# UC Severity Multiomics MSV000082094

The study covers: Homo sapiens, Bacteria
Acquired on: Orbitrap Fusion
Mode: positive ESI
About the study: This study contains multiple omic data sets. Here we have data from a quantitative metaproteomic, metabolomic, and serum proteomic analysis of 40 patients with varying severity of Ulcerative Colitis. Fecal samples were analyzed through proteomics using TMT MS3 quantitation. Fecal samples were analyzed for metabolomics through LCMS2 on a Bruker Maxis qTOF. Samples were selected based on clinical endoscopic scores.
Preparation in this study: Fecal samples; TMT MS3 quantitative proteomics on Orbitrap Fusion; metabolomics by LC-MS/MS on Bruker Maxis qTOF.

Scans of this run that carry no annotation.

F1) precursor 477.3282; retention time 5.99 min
141.065:100 477.332:18 417.313:17 149.099:10 123.057:7 159.116:6 175.074:5 142.069:4 177.089:4 177.050:4

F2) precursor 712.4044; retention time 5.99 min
420.226:100 295.141:72 421.228:22 296.148:16 418.208:10 180.099:8 120.090:7 287.144:7 337.225:7 137.026:6

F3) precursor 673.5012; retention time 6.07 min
371.257:100 325.249:64 372.260:21 326.255:20 353.248:20 147.114:12 135.115:11 335.250:10 166.088:9 354.252:9

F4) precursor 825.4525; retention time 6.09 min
437.190:100 438.192:30 371.254:25 439.202:10 383.324:7 401.342:5 160.074:4 365.310:4 233.151:4 165.094:4

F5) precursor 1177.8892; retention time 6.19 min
357.278:100 375.288:38 358.283:24 785.595:11 376.295:9 393.299:6 786.587:6 359.285:5 339.265:2 787.598:2

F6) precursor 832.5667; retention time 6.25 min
299.256:100 440.272:76 300.259:19 357.274:13 441.279:12 422.259:11 423.270:7 384.333:6 383.328:5 358.279:5

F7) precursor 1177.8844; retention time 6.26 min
357.275:100 785.588:87 375.286:50 786.592:45 358.279:23 787.596:14 376.289:13 767.577:9 393.296:7 768.582:5

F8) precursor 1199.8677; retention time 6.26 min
415.278:100 807.569:86 808.572:46 416.282:26 433.291:16 809.577:11 434.292:5 417.282:4 810.580:2

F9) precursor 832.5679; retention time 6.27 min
299.253:100 440.270:91 422.262:37 441.274:19 357.273:12 300.259:10 383.320:8 358.277:8 216.063:7 379.219:6

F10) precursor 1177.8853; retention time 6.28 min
357.277:100 785.590:70 375.287:50 786.594:40 358.280:25 376.290:12 787.598:10 767.584:8 393.297:6 768.586:4

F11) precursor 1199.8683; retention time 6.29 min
415.278:100 807.569:61 808.572:31 416.282:27 433.289:12 809.577:7 434.291:4 417.282:3 810.579:1 413.262:1

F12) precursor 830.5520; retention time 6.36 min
440.272:100 299.256:87 422.262:30 441.274:21 300.260:18 379.220:15 423.267:11 442.269:11 437.187:9 381.141:9

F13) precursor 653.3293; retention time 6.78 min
491.274:100 492.274:28 284.298:8 322.182:8 209.073:6 425.215:6 113.058:5 238.108:5 339.184:5 251.125:5

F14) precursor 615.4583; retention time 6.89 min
319.223:100 301.215:18 320.219:17 277.084:8 221.114:7 323.191:6 184.083:6 337.224:6 95.091:6 321.210:5

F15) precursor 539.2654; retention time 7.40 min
539.264:100 225.108:16 480.246:12 198.980:11 165.091:10 197.078:6 447.239:6 285.129:6 193.081:6 164.085:6

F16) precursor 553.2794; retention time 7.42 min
553.281:100 509.256:16 135.075:9 331.183:9 151.075:9 235.131:9 551.284:9 191.065:8 353.272:8 452.264:8

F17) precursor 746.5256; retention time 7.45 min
357.278:100 339.268:39 375.290:25 103.039:16 358.277:15 746.526:10 207.123:8 376.295:8 133.085:8 213.220:8

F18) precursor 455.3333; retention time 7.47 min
455.334:100 115.038:62 165.089:32 135.119:21 119.086:20 201.166:19 173.129:17 159.118:16 213.169:15 177.161:15

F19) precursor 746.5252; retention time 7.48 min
357.277:100 339.266:21 375.288:17 358.276:11 191.090:6 161.134:5 147.068:5 455.329:5 147.114:5 159.109:4

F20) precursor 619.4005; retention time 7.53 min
619.398:100 323.253:38 561.391:4 319.219:3 562.392:2 321.171:1 197.076:1 109.065:1 211.094:1 251.121:1

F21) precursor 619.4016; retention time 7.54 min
619.400:100 323.252:19 561.393:5 319.221:2 321.135:1 191.104:1 563.395:1 136.120:1 123.116:1 317.211:1

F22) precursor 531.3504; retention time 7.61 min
531.352:100 473.345:10 474.345:4 529.345:3 359.248:3 325.153:3 209.086:2 275.199:2 113.061:2 197.077:2

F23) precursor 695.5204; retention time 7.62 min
359.253:100 395.254:16 360.255:16 692.429:6 197.075:5 281.139:5 279.158:5 209.078:5 237.109:5 363.278:5

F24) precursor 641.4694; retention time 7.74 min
343.219:100 344.224:33 341.153:25 299.259:9 342.159:8 255.120:7 183.069:6 263.240:6 281.255:5 123.044:5

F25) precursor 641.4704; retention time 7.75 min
343.219:100 341.158:25 344.224:19 345.156:8 123.042:7 321.233:5 239.085:5 345.229:5 342.152:5 325.156:5

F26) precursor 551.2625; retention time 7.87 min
551.263:100 523.271:40 524.269:14 495.273:13 238.111:11 549.327:11 117.079:9 234.148:9 169.046:8 548.359:7

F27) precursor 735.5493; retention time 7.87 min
361.267:100 362.275:25 397.283:11 209.080:8 181.083:7 193.083:6 395.267:6 391.204:5 401.230:5 395.214:4

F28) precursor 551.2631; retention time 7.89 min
551.267:100 523.273:39 495.274:23 524.272:13 536.244:8 496.283:7 508.250:7 195.095:6 179.069:6 207.097:6

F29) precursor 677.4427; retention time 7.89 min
677.447:100 209.087:10 197.077:9 361.274:6 107.046:6 383.212:6 341.157:5 110.109:5 315.033:5 376.261:5

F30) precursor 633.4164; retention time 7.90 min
633.417:100 251.120:10 295.115:8 631.444:7 214.156:7 320.190:6 260.160:6 575.428:5 189.148:5 334.243:5

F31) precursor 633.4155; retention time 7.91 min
633.417:100 574.342:7 575.405:7 321.238:6 323.144:6 260.161:6 159.118:5 317.243:5 193.082:4 188.099:4

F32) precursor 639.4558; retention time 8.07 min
331.221:100 332.224:30 181.081:19 207.098:17 237.110:12 339.142:8 251.119:8 324.188:7 292.170:7 251.168:6

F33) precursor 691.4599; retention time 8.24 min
691.456:100 376.165:10 295.149:9 137.059:8 209.078:8 181.085:7 230.149:6 333.245:6 367.182:6 300.057:6

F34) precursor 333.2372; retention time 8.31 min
224.127:100 195.088:16 150.091:10 194.081:8 152.106:8 110.099:5 209.107:3 105.071:2 95.073:1 123.077:1

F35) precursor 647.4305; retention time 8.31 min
647.431:100 251.121:12 207.098:11 137.060:9 239.120:8 211.095:8 177.088:7 167.116:7 269.138:7 645.461:7

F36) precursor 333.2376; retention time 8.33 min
224.127:100 195.088:21 150.089:9 152.105:8 194.081:6 136.112:5 109.062:4 109.100:4 110.097:2 209.106:2

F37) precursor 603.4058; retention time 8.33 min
603.404:100 505.326:10 447.278:8 349.233:7 389.242:7 315.149:5 173.130:5 329.239:5 207.138:5 164.086:5

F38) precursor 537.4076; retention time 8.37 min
509.285:100 510.290:46 437.262:31 522.257:17 133.095:13 523.259:13 295.141:11 293.130:11 278.210:10 209.162:9

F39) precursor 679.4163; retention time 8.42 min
679.411:100 184.072:33 181.085:15 539.505:10 149.098:7 365.191:6 325.128:6 111.079:6 335.170:6 179.103:6

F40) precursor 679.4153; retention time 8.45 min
679.419:100 181.085:5 538.525:5 267.119:4 184.071:4 195.104:4 677.499:3 333.234:3 179.070:3 309.130:3

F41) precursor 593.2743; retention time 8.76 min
593.277:100 533.250:23 279.118:11 534.251:8 283.150:7 281.096:7 335.253:7 461.221:6 535.269:5 460.221:5

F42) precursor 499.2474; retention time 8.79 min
123.043:100 181.084:89 335.221:78 197.075:62 121.063:56 193.126:56 237.111:56 139.037:56 223.086:50 237.144:50

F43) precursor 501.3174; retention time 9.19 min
501.315:100 181.084:19 237.107:18 197.075:12 309.156:8 244.180:6 209.033:6 335.191:6 180.049:6 179.070:6

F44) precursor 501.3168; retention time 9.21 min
501.319:100 165.053:9 137.058:9 195.100:9 123.044:8 197.076:8 221.130:7 239.117:7 109.105:7 183.067:7

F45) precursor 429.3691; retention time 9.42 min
165.089:100 166.090:19 137.096:11 205.120:7 123.040:5 163.070:4 147.084:3 204.031:3 149.092:3 190.096:3

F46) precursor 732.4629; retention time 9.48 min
732.469:100 306.170:22 260.163:17 123.039:14 673.449:14 672.452:13 387.200:11 347.181:10 193.078:10 416.204:10

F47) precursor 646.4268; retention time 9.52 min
646.427:100 586.407:24 280.156:18 181.082:18 234.148:17 123.043:14 267.117:12 237.111:9 211.095:9 474.282:9

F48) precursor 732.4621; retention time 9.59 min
732.461:100 730.404:19 560.313:14 672.440:13 179.066:13 265.105:10 289.148:9 730.451:9 118.089:9 366.179:9

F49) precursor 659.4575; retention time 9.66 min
659.455:100 599.435:31 333.147:17 329.158:14 137.058:14 547.338:12 271.114:11 123.042:11 269.160:10 181.084:9

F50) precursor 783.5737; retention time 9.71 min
393.299:100 413.267:49 414.270:21 195.099:15 395.311:13 183.058:12 394.297:12 392.284:10 397.184:10 415.276:9

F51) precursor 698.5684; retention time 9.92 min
416.320:100 323.275:30 341.282:25 181.083:22 158.078:17 253.103:16 309.166:15 417.321:15 324.281:14 237.106:14

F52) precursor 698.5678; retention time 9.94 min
416.311:100 341.279:55 417.314:51 323.269:34 342.287:21 177.123:18 193.080:16 149.132:14 295.112:14 323.138:11

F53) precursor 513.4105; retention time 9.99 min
513.410:100 137.061:13 267.120:12 237.110:9 165.054:8 139.074:7 195.102:7 325.161:6 193.117:6 225.070:6

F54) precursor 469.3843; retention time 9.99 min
469.385:100 209.078:12 267.125:12 283.108:5 181.079:5 179.102:5 139.115:5 221.114:5 251.087:5 123.042:4

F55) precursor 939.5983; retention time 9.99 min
939.598:100 581.236:9 638.293:7 639.299:6 471.242:6 473.244:6 582.238:6 415.168:5 529.291:5 733.416:5

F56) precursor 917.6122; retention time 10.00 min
527.296:100 415.174:82 471.235:82 637.299:52 581.233:47 528.305:33 416.175:31 675.354:26 563.227:21 619.285:21

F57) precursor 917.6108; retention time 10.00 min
527.300:100 415.173:93 471.236:89 581.236:48 528.303:40 637.300:30 472.237:24 619.287:24 693.366:23 582.241:22

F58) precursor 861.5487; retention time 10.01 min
415.172:100 527.298:80 471.235:77 528.304:38 581.237:28 472.244:25 416.178:24 563.224:21 582.242:12 619.293:12

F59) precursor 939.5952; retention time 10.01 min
939.593:100 471.228:8 527.291:7 582.248:5 675.348:5 177.093:4 581.242:4 638.287:4 732.403:4 208.076:4

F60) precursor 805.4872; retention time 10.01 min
415.171:100 471.237:78 527.298:78 416.180:38 581.233:23 472.237:22 619.283:16 731.425:14 582.242:14 163.109:14
